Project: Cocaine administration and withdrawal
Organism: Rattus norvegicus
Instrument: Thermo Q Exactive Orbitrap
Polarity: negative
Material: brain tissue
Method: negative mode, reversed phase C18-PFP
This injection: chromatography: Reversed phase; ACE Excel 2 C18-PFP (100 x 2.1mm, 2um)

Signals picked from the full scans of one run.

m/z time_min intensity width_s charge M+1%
394.8 6.03 9.4e3 5 - -
839.5 6.03 9.2e3 8 - -
685.3 6.03 5.8e3 2 - -
911.2 6.03 5.8e3 3 - -
138.1 6.03 5.5e3 6 - -
898.2 6.04 2.0e4 4 - -
846.6 6.04 2.0e4 10 - -
905.3 6.04 1.6e4 11 - -
804.5 6.04 1.2e4 6 - -
792.6 6.04 1.2e4 6 - -
926.6 6.04 1.2e4 4 - -
393.7 6.04 1.1e4 2 - -
974.9 6.04 9.9e3 5 - -
770.5 6.04 7.8e3 2 - -
373.2 6.04 7.5e3 5 - -
739.6 6.04 6.7e3 4 - -
627.3 6.04 6.4e3 4 - -
714.5 6.05 1.5e4 8 - -
823.8 6.05 1.3e4 6 - -
989.8 6.05 1.2e4 10 - -
775.7 6.05 1.2e4 4 - -
994.1 6.05 1.1e4 4 - -
982.6 6.05 1.1e4 5 - -
948.3 6.05 9.5e3 3 - -
710.5 6.05 9.0e3 12 - -
506.4 6.05 8.3e3 4 - -
934.5 6.05 7.7e3 5 - -
893.3 6.05 6.3e3 5 - -
327.3 6.05 1.6e4 4 - -
922.9 6.05 1.6e4 3 - -
967.7 6.05 1.4e4 5 1 94
694.6 6.05 1.3e4 2 - -
825.3 6.05 1.2e4 8 - -
205.1 6.05 1.1e4 6 - -
830.6 6.05 7.8e3 4 - -
424.3 6.05 5.6e3 10 - -
945.9 6.06 2.4e4 6 - -
802.1 6.06 1.4e4 5 1 77
434.9 6.06 1.3e4 4 - -
798.3 6.06 1.0e4 5 - -
842.4 6.06 8.9e3 3 - -
822.4 6.06 7.7e3 3 - -
699.8 6.06 7.6e3 2 - -
835.5 6.06 7.1e3 3 - -
431.2 6.06 7.0e3 3 - -
939.3 6.07 1.7e4 11 - -
917.4 6.07 1.6e4 13 - -
343.3 6.07 1.5e4 4 - -
991.7 6.07 1.1e4 3 - -
868.5 6.07 9.4e3 4 1 78
664.7 6.07 8.5e3 4 - -
908.5 6.07 8.0e3 7 - -
403.4 6.08 3.3e4 4 - -
836.6 6.08 2.1e4 6 - -
805.9 6.08 1.9e4 8 - -
905.6 6.08 1.4e4 2 - -
829.7 6.08 1.4e4 3 - -
527.3 6.08 1.1e4 4 - -
880.5 6.08 1.1e4 4 - -
729.7 6.08 1.1e4 11 - -
871.5 6.08 1.1e4 5 - -
999.6 6.08 1.0e4 3 - -
816.1 6.08 9.0e3 4 - -
927.7 6.08 8.4e3 4 - -
225.3 6.08 8.3e3 9 - -
607.2 6.08 7.8e3 7 - -
707.4 6.08 7.1e3 6 - -
579.5 6.08 6.9e3 8 - -
766.6 6.08 6.0e3 6 - -
929.8 6.08 2.5e4 4 - -
267.3 6.08 2.3e4 3 1 17
953.2 6.08 1.8e4 6 1 77
793.3 6.08 1.3e4 7 - -
964.0 6.08 1.0e4 3 - -
684.9 6.08 9.7e3 5 - -
870.4 6.08 8.3e3 2 - -
278.4 6.08 8.0e3 5 - -
528.6 6.08 7.3e3 2 - -
814.6 6.08 6.3e3 15 - -
399.3 6.08 5.4e3 5 - -
801.3 6.09 2.3e4 6 - -
959.4 6.09 2.1e4 3 - -
809.7 6.09 2.0e4 7 - -
351.3 6.09 1.8e4 7 - -
883.1 6.09 1.5e4 4 - -
635.7 6.09 1.3e4 8 1 45
774.5 6.09 1.3e4 7 - -
898.7 6.09 1.2e4 4 1 81
973.8 6.09 1.1e4 7 - -
984.7 6.09 1.0e4 4 - -
692.6 6.09 7.0e3 9 - -
473.6 6.09 6.4e3 7 - -
893.8 6.09 6.3e3 6 - -
681.4 6.10 1.3e4 4 1 50
667.3 6.10 1.2e4 6 - -
630.9 6.10 1.2e4 6 - -
620.5 6.10 1.1e4 2 - -
385.1 6.10 9.2e3 2 - -
921.2 6.10 9.2e3 4 - -
677.7 6.10 8.3e3 4 - -
776.6 6.10 8.1e3 6 - -
609.1 6.10 7.0e3 7 - -
623.8 6.10 6.8e3 6 - -
894.6 6.10 6.5e3 5 - -
930.6 6.10 2.7e4 4 1 47
805.5 6.10 1.5e4 5 - -
987.6 6.10 1.2e4 10 1 75
859.4 6.10 1.0e4 5 - -
942.3 6.10 9.4e3 11 - -
842.4 6.10 9.1e3 2 - -
667.7 6.10 9.0e3 4 - -
789.0 6.10 8.3e3 2 - -
881.4 6.10 8.2e3 3 - -
829.0 6.10 7.6e3 4 - -
309.3 6.10 7.2e3 4 - -
353.5 6.10 5.5e3 6 - -
784.5 6.10 5.4e3 4 - -
831.2 6.11 2.0e4 3 - -
983.9 6.11 1.1e4 1 - -
775.6 6.11 8.2e3 12 - -
626.4 6.11 5.8e3 13 - -
885.6 6.12 3.5e4 10 1 64
883.5 6.12 2.1e4 9 - -
685.9 6.12 1.1e4 6 - -
819.8 6.12 1.0e4 3 - -
951.0 6.12 1.0e4 2 - -
952.4 6.12 9.4e3 5 - -
798.7 6.12 6.9e3 4 - -
816.6 6.12 6.9e3 4 - -
791.9 6.13 2.0e4 4 - -
836.4 6.13 1.8e4 11 - -
619.9 6.13 1.3e4 6 - -
900.1 6.13 1.1e4 4 - -
808.8 6.13 9.2e3 8 - -
777.8 6.13 9.2e3 4 - -
652.5 6.13 9.0e3 7 - -
972.2 6.13 8.5e3 5 - -
656.7 6.13 8.4e3 6 - -
663.9 6.13 8.1e3 7 - -
654.8 6.13 8.0e3 5 - -
658.0 6.13 7.5e3 4 - -
613.6 6.13 7.3e3 4 - -
914.5 6.13 2.4e4 11 - -
958.5 6.13 2.1e4 7 - -
392.6 6.13 1.8e4 5 - -
947.1 6.13 1.5e4 6 - -
882.4 6.13 1.5e4 7 - -
991.5 6.13 1.4e4 7 - -
957.7 6.13 1.3e4 5 - -
669.4 6.13 1.2e4 6 1 56
301.2 6.13 1.2e4 14 - -
998.8 6.13 1.1e4 7 - -
907.7 6.13 9.3e3 6 - -
738.4 6.13 8.6e3 4 - -
942.9 6.13 8.4e3 4 - -
563.6 6.13 8.2e3 3 - -
780.6 6.13 6.1e3 9 - -
308.4 6.13 5.7e3 3 - -
561.6 6.14 2.4e4 6 - -
905.3 6.14 1.8e4 10 - -
799.4 6.14 1.8e4 9 - -
884.5 6.14 1.4e4 10 - -
287.2 6.14 1.3e4 3 - -
907.3 6.14 1.1e4 11 - -
988.4 6.14 1.0e4 5 - -
867.8 6.14 8.3e3 12 - -
990.9 6.14 8.0e3 8 - -
751.3 6.14 7.1e3 5 - -
936.3 6.15 3.4e4 4 1 39
378.9 6.15 2.2e4 4 - -
422.6 6.15 2.1e4 3 - -
978.3 6.15 1.4e4 9 - -
672.4 6.15 1.3e4 2 - -
415.1 6.15 1.2e4 12 1 39
835.6 6.15 1.2e4 7 - -
411.4 6.15 1.2e4 5 - -
971.4 6.15 1.1e4 11 - -
838.3 6.15 8.6e3 5 - -
820.3 6.15 7.5e3 7 - -
507.4 6.15 5.6e3 5 - -
682.9 6.15 5.4e3 5 - -
393.2 6.16 3.6e4 3 1 20
778.4 6.16 1.7e4 7 - -
859.7 6.16 1.3e4 4 - -
984.6 6.16 1.2e4 4 - -
936.8 6.16 1.1e4 8 - -
405.5 6.16 1.0e4 5 - -
842.2 6.16 9.0e3 4 - -
933.3 6.16 8.2e3 7 1 59
465.4 6.16 7.8e3 4 - -
679.5 6.16 6.8e3 3 - -
580.5 6.16 6.4e3 2 - -
737.7 6.16 6.1e3 5 - -
583.6 6.16 6.1e3 7 - -
665.9 6.16 5.6e3 5 - -
627.3 6.16 5.4e3 7 - -
688.7 6.16 1.5e4 11 1 50
947.4 6.16 1.4e4 9 - -
994.2 6.16 1.3e4 3 - -
950.4 6.16 1.0e4 7 - -
